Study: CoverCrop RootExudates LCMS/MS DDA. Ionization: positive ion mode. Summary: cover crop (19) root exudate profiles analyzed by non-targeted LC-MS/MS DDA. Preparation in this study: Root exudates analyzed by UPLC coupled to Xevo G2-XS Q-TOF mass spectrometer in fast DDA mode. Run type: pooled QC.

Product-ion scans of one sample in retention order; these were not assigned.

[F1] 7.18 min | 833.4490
(125.1099,21)
(195.1176,18)
(303.1487,18)
(309.1942,20)
(362.2301,16)
(407.2325,18)
(435.2228,16)
(459.1838,16)
(474.1655,21)
(503.1240,21)
(593.2149,17)
(621.3811,20)
(631.6202,19)
(632.3375,28)
(634.3829,18)
(641.3870,18)
(676.5735,24)
(680.2574,19)
(721.8747,32)
(725.0493,17)
(733.2870,16)
(738.3693,18)
(740.8740,16)
(744.8588,33)
(746.0927,16)
(761.6108,22)
(817.4156,23)
(833.4529,999)

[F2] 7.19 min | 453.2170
(85.0706,194)
(101.0648,419)
(138.0610,356)
(139.0328,244)
(153.0526,237)
(154.1290,344)
(165.0226,219)
(165.1323,231)
(178.1586,187)
(182.1238,606)
(199.1590,281)
(210.0804,275)
(284.1614,206)
(324.1504,744)
(326.2746,206)
(336.6891,287)
(340.2745,200)
(363.1415,187)
(365.2711,212)
(387.2411,231)
(391.2902,287)
(411.2436,194)
(412.1690,262)
(413.1972,219)
(418.2779,350)
(435.2545,550)
(436.2153,324)
(453.2179,999)

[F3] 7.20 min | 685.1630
(172.1128,714)
(204.0894,357)
(239.0868,882)
(253.1509,567)
(265.1180,999)
(266.1128,493)
(294.1240,430)
(308.2055,346)
(323.1012,346)
(349.1706,420)
(360.1789,336)
(378.2292,368)
(390.2212,389)
(502.2740,420)
(537.6573,336)
(539.6313,451)
(554.6557,630)
(577.7438,483)
(602.3348,357)
(626.4483,430)
(627.3262,389)
(636.2894,525)
(641.2926,588)
(646.2178,346)
(661.9512,451)
(667.2070,389)
(668.3138,472)
(670.6473,724)

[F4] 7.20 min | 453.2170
(81.0707,376)
(87.0724,365)
(101.0278,462)
(139.0333,591)
(149.0283,333)
(162.0954,365)
(173.0340,602)
(175.1095,408)
(175.1517,408)
(178.1392,355)
(210.2258,999)
(235.2329,397)
(237.1131,397)
(245.1667,344)
(262.9944,365)
(265.1134,649)
(275.0654,483)
(296.2246,440)
(297.1432,440)
(346.2768,376)
(360.1732,440)
(366.9343,355)
(373.1457,870)
(383.6978,473)
(388.1903,322)
(412.1725,483)
(413.1739,473)
(435.3009,462)

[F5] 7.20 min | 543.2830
(109.1032,397)
(121.0639,638)
(121.0747,596)
(133.0936,460)
(151.1092,460)
(178.0063,460)
(181.1156,418)
(231.0993,491)
(235.1428,607)
(248.1425,962)
(259.1358,376)
(264.1443,397)
(281.1119,575)
(299.1862,376)
(360.2169,512)
(386.1498,523)
(424.3129,387)
(440.7509,418)
(443.3067,387)
(453.9258,795)
(462.3687,680)
(465.2509,387)
(465.3038,355)
(477.1632,533)
(482.2801,376)
(486.2427,999)
(486.2585,439)
(486.7938,429)

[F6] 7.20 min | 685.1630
(171.1198,584)
(198.0923,524)
(229.0425,386)
(230.0572,376)
(232.7953,366)
(265.1211,811)
(303.1677,438)
(325.1214,376)
(331.1531,574)
(339.1500,465)
(341.2285,336)
(370.2094,376)
(397.0975,504)
(413.6730,574)
(442.2289,336)
(472.2351,376)
(526.7505,732)
(568.8885,633)
(569.2845,406)
(569.8156,722)
(585.2545,386)
(586.2491,376)
(586.2959,366)
(597.3765,465)
(631.4564,376)
(667.3323,999)
(668.3488,396)
(677.8887,346)

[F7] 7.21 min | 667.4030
(99.0482,89)
(159.0023,113)
(171.1477,102)
(214.2499,152)
(216.1460,121)
(218.1502,102)
(222.1281,89)
(243.1325,165)
(375.2342,105)
(403.2150,81)
(409.1840,87)
(447.2855,184)
(481.3119,126)
(481.5687,118)
(499.3175,81)
(501.9771,110)
(502.3435,81)
(522.2354,97)
(525.3239,76)
(528.7957,97)
(604.2573,137)
(626.8193,89)
(631.5372,79)
(639.3137,123)
(649.3400,197)
(649.3844,108)
(650.2596,87)
(667.4122,999)

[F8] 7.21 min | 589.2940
(121.0269,448)
(139.1108,608)
(175.0068,508)
(223.0388,436)
(237.2310,482)
(249.1193,390)
(277.0977,494)
(281.1289,689)
(293.2097,448)
(337.1105,505)
(337.1739,792)
(343.2574,425)
(359.3123,459)
(363.7270,918)
(365.0978,471)
(369.1959,448)
(377.1297,999)
(460.1883,517)
(461.2401,608)
(482.2400,379)
(512.4070,390)
(520.4111,448)
(544.3223,494)
(551.3224,448)
(565.8049,413)
(572.3342,701)
(573.2525,390)
(580.8107,505)

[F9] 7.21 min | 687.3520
(141.0588,121)
(195.1288,139)
(229.0462,118)
(242.1485,426)
(245.1427,135)
(253.1196,107)
(302.1931,107)
(337.1961,135)
(367.2169,114)
(373.1427,173)
(377.1015,111)
(390.1655,114)
(394.1614,190)
(455.7029,468)
(460.2506,128)
(472.9337,118)
(496.0707,114)
(571.8145,156)
(574.3179,111)
(588.0898,132)
(589.1561,177)
(591.3174,170)
(612.2274,114)
(621.2398,264)
(627.7280,107)
(652.3218,105)
(678.8869,146)
(687.3455,999)

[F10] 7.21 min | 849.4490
(146.0620,9)
(214.2526,15)
(255.1180,10)
(285.8343,10)
(357.1321,9)
(361.1817,16)
(449.0724,15)
(456.8855,11)
(503.2374,13)
(544.3132,9)
(551.2662,9)
(572.6324,13)
(594.2265,29)
(609.9892,9)
(618.5456,12)
(629.2955,9)
(698.2111,10)
(703.3725,11)
(738.6039,10)
(787.2811,14)
(788.4056,11)
(792.9625,12)
(799.8991,20)
(802.4495,12)
(818.3367,12)
(832.2304,12)
(845.3064,17)
(849.4507,999)

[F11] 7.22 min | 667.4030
(100.1173,624)
(115.0974,749)
(140.0782,821)
(153.0947,517)
(156.1100,517)
(184.0516,874)
(195.1114,909)
(205.1342,981)
(316.0873,981)
(349.2195,767)
(354.1380,553)
(359.1506,767)
(369.1799,535)
(376.1202,856)
(396.1783,999)
(402.2415,678)
(505.2561,571)
(513.6992,589)
(562.3759,928)
(573.2187,517)
(594.3010,500)
(596.7545,517)
(601.2230,589)
(623.4069,557)
(629.3271,571)
(632.2621,963)
(636.8051,660)
(649.2884,731)

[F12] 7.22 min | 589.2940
(141.0214,251)
(215.1200,246)
(235.1445,220)
(255.0758,164)
(256.0708,297)
(265.1073,405)
(280.1667,210)
(297.1703,164)
(311.1275,184)
(315.1544,261)
(324.1786,251)
(338.1918,190)
(379.1819,164)
(427.2117,261)
(430.7362,220)
(431.1857,374)
(438.7337,190)
(441.2390,333)
(458.7458,999)
(491.3319,190)
(504.2455,231)
(517.2766,174)
(530.2557,323)
(549.1020,467)
(549.2888,236)
(554.9161,190)
(571.3662,241)
(572.3824,589)

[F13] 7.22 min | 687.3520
(100.0825,91)
(107.0848,53)
(201.1214,41)
(211.0582,40)
(229.0584,44)
(251.1802,37)
(316.1864,31)
(337.2106,81)
(378.1800,37)
(449.1995,43)
(455.3208,37)
(469.2102,37)
(481.7196,31)
(501.2528,31)
(501.7039,31)
(531.7700,53)
(544.8516,56)
(626.3166,47)
(629.1593,41)
(638.3543,37)
(651.8760,38)
(656.2325,38)
(661.6680,38)
(666.2396,38)
(666.3495,46)
(670.1033,32)
(670.4343,50)
(687.3602,999)

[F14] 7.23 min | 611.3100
(89.0664,390)
(120.0826,343)
(151.1163,495)
(307.1148,343)
(308.2609,362)
(345.1459,495)
(369.1634,371)
(374.0557,362)
(375.1505,371)
(411.2056,742)
(418.2491,504)
(427.1971,999)
(436.1524,533)
(438.2135,333)
(445.2589,542)
(457.1605,590)
(457.2398,371)
(479.2595,362)
(487.9702,352)
(526.2324,343)
(535.2686,419)
(537.2650,523)
(565.1726,428)
(571.6162,438)
(576.1970,352)
(583.3079,466)
(585.0375,343)
(588.3213,362)

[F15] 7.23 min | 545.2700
(99.0860,113)
(108.0698,96)
(138.0985,110)
(139.0846,200)
(153.0986,141)
(169.0887,99)
(194.1321,99)
(245.1594,96)
(247.0556,99)
(295.1052,172)
(295.1557,99)
(302.1705,184)
(306.0721,121)
(352.1230,107)
(363.1880,330)
(376.1920,127)
(377.3016,158)
(393.2111,113)
(399.2398,113)
(408.2762,107)
(440.0022,172)
(481.2668,121)
(484.2494,175)
(501.2577,150)
(523.2698,249)
(528.3703,110)
(536.2936,169)
(545.2677,999)

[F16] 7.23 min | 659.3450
(137.0643,59)
(187.1389,65)
(242.1333,87)
(257.1631,108)
(277.1096,152)
(282.2593,169)
(305.1062,73)
(359.6870,79)
(382.2744,58)
(383.1035,80)
(431.2638,161)
(434.2178,91)
(524.2448,72)
(525.3055,68)
(530.9562,61)
(534.2932,94)
(555.1570,82)
(565.2955,80)
(582.3140,100)
(585.3030,58)
(587.3665,61)
(594.2118,94)
(596.3079,82)
(604.8407,65)
(620.4515,89)
(642.2016,98)
(642.2408,79)
(659.3485,999)

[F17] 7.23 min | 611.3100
(89.0648,461)
(112.1172,525)
(143.0994,512)
(153.0941,461)
(161.1396,960)
(226.1180,436)
(271.0599,999)
(276.1046,538)
(333.1664,500)
(338.1010,551)
(395.1874,474)
(410.1694,461)
(455.1891,512)
(457.2684,436)
(491.2408,512)
(491.2666,768)
(497.1989,448)
(518.2424,448)
(523.2911,500)
(552.2210,474)
(571.3333,564)
(576.3727,986)
(577.3231,768)
(582.3151,730)
(583.3044,474)
(588.7886,448)
(595.2221,705)
(604.8030,474)

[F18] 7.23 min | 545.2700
(114.0796,862)
(135.0886,348)
(141.0913,531)
(149.0221,431)
(150.0996,348)
(167.0743,376)
(193.1263,559)
(233.1857,449)
(245.1945,357)
(267.1512,412)
(280.1544,376)
(292.2273,348)
(323.0857,348)
(346.3525,476)
(365.3023,339)
(414.6652,385)
(427.2245,522)
(431.2837,339)
(445.2016,468)
(446.1969,467)
(456.4005,348)
(467.3943,366)
(481.7096,321)
(483.7440,357)
(488.3999,431)
(495.5757,431)
(508.2551,385)
(516.2791,999)

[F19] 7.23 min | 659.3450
(262.1347,575)
(265.0832,392)
(303.1244,431)
(310.1682,431)
(313.1855,706)
(316.0819,588)
(323.1156,405)
(330.1062,431)
(370.2333,405)
(401.1280,981)
(440.2326,536)
(440.3051,418)
(441.3095,379)
(442.2398,706)
(483.8355,510)
(543.0944,471)
(553.2617,601)
(571.3203,458)
(574.2578,405)
(604.3696,392)
(615.2155,837)
(618.3611,667)
(638.9020,601)
(642.3015,510)
(642.3802,999)

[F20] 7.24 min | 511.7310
(107.0853,51)
(133.0996,51)
(135.1201,50)
(137.1070,49)
(147.1239,45)
(173.1323,43)
(244.0362,56)
(261.0217,46)
(261.0316,77)
(261.0423,60)
(262.0467,72)
(262.0658,55)
(271.0490,103)
(271.0598,383)
(275.0065,114)
(335.0328,255)
(407.0872,180)
(481.0890,999)
(482.1012,128)
(483.0936,49)
(491.2403,565)
(491.7425,385)
(492.2391,153)
(505.0877,43)

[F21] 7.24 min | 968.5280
(967.5157,106)
(968.4174,5)
(968.5175,999)

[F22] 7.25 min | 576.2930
(70.0325,681)
(97.0693,352)
(133.0867,545)
(138.0392,375)
(149.1330,375)
(151.1164,534)
(161.0303,409)
(166.0957,636)
(167.1539,420)
(175.1060,999)
(211.1064,704)
(263.1499,454)
(309.2971,375)
(318.1735,466)
(360.2068,409)
(425.3083,363)
(434.1903,534)
(435.1483,375)
(437.2390,568)
(456.3135,636)
(460.2393,466)
(463.2334,488)
(480.0912,624)
(495.3105,784)
(510.7104,545)
(532.2116,591)
(532.3330,375)
(537.2843,375)

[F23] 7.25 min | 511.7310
(109.1009,54)
(129.0563,54)
(161.1337,54)
(174.0327,76)
(175.1451,65)
(177.1679,53)
(189.1654,47)
(198.0266,120)
(198.0405,57)
(207.1071,42)
(244.0469,121)
(261.0284,101)
(261.0370,108)
(262.0495,51)
(271.0599,449)
(335.0288,256)
(347.0653,107)
(407.0818,208)
(481.0881,999)
(482.0935,183)
(483.0973,59)
(491.2381,590)
(491.2691,59)
(491.7353,189)
(491.7532,190)
(492.2391,146)
(492.2609,40)

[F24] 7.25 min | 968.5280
(967.5158,104)
(968.5191,999)

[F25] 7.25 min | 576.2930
(95.0550,32)
(123.0757,30)
(123.0858,34)
(134.0900,64)
(135.0865,29)
(207.0695,49)
(277.1735,27)
(293.1379,27)
(294.7112,66)
(304.2427,28)
(309.0995,28)
(312.1150,35)
(327.2146,37)
(349.1754,44)
(361.1713,28)
(393.2260,40)
(403.2487,31)
(449.5020,31)
(489.2619,31)
(490.2341,28)
(491.2408,33)
(529.2612,26)
(531.2574,29)
(545.2883,26)
(558.3103,29)
(559.3363,37)
(559.3521,29)
(576.2984,999)

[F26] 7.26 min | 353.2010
(119.0877,79)
(123.0815,163)
(139.0780,225)
(140.0781,98)
(151.1198,77)
(153.1359,79)
(166.1318,104)
(193.0939,147)
(197.1126,286)
(197.1203,279)
(218.0657,89)
(222.1216,99)
(223.1574,81)
(227.0621,145)
(235.2239,81)
(249.1438,85)
(254.0823,97)
(267.1392,95)
(280.1725,75)
(283.1349,97)
(295.1927,999)
(296.1839,170)
(296.1959,139)
(307.1757,116)
(313.1815,75)
(335.2135,173)
(335.2270,324)
(336.2638,75)

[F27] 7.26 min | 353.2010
(82.0805,99)
(107.0462,80)
(109.1006,74)
(110.0342,64)
(119.0889,150)
(130.0810,80)
(133.0621,157)
(135.0785,114)
(145.1049,70)
(161.0966,93)
(185.0978,66)
(197.1163,241)
(197.1290,87)
(215.0925,111)
(219.0523,74)
(220.1427,87)
(221.1652,66)
(223.0885,66)
(227.1200,222)
(261.2312,123)
(264.2747,80)
(267.0186,76)
(279.2418,72)
(295.1921,999)
(307.1410,68)
(307.1857,222)
(335.2219,202)
(336.1505,78)

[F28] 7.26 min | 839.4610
(109.0652,9)
(242.0857,7)
(267.0572,6)
(284.1180,6)
(389.0953,6)
(407.9876,6)
(414.2218,9)
(416.2120,7)
(471.7182,8)
(545.7296,8)
(556.2463,7)
(573.1735,6)
(579.3212,9)
(612.2433,7)
(679.7938,7)
(740.4000,14)
(752.0515,7)
(755.3223,6)
(795.4268,11)
(809.4536,11)
(813.4579,8)
(813.6891,6)
(813.9693,6)
(818.8135,6)
(821.9559,6)
(822.5896,6)
(834.1714,7)
(839.4653,999)

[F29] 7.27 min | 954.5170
(130.0591,53)
(152.0605,75)
(175.1122,90)
(179.0675,53)
(243.0842,53)
(441.3849,59)
(477.7784,59)
(483.2620,112)
(527.2949,59)
(530.1968,73)
(591.2173,119)
(631.8867,51)
(726.3097,62)
(757.4680,86)
(797.4735,121)
(801.4399,51)
(815.3701,79)
(845.4694,117)
(866.4960,66)
(878.9276,53)
(894.4102,75)
(895.4069,53)
(910.3370,59)
(918.5216,70)
(938.5557,108)
(939.5510,73)
(943.5262,55)
(954.5145,999)

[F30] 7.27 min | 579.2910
(89.0632,333)
(114.0843,287)
(123.0841,711)
(124.0818,371)
(163.1460,303)
(165.0934,310)
(170.0570,287)
(191.1096,280)
(239.0800,325)
(262.1496,295)
(302.1466,272)
(317.1205,257)
(320.2065,378)
(322.1787,265)
(336.1465,341)
(347.1912,341)
(349.1846,348)
(379.1375,295)
(390.2260,257)
(393.1838,363)
(479.2740,439)
(492.2347,363)
(521.1613,265)
(530.3276,310)
(551.2996,999)
(560.2341,272)
(562.3802,310)
(570.8110,348)
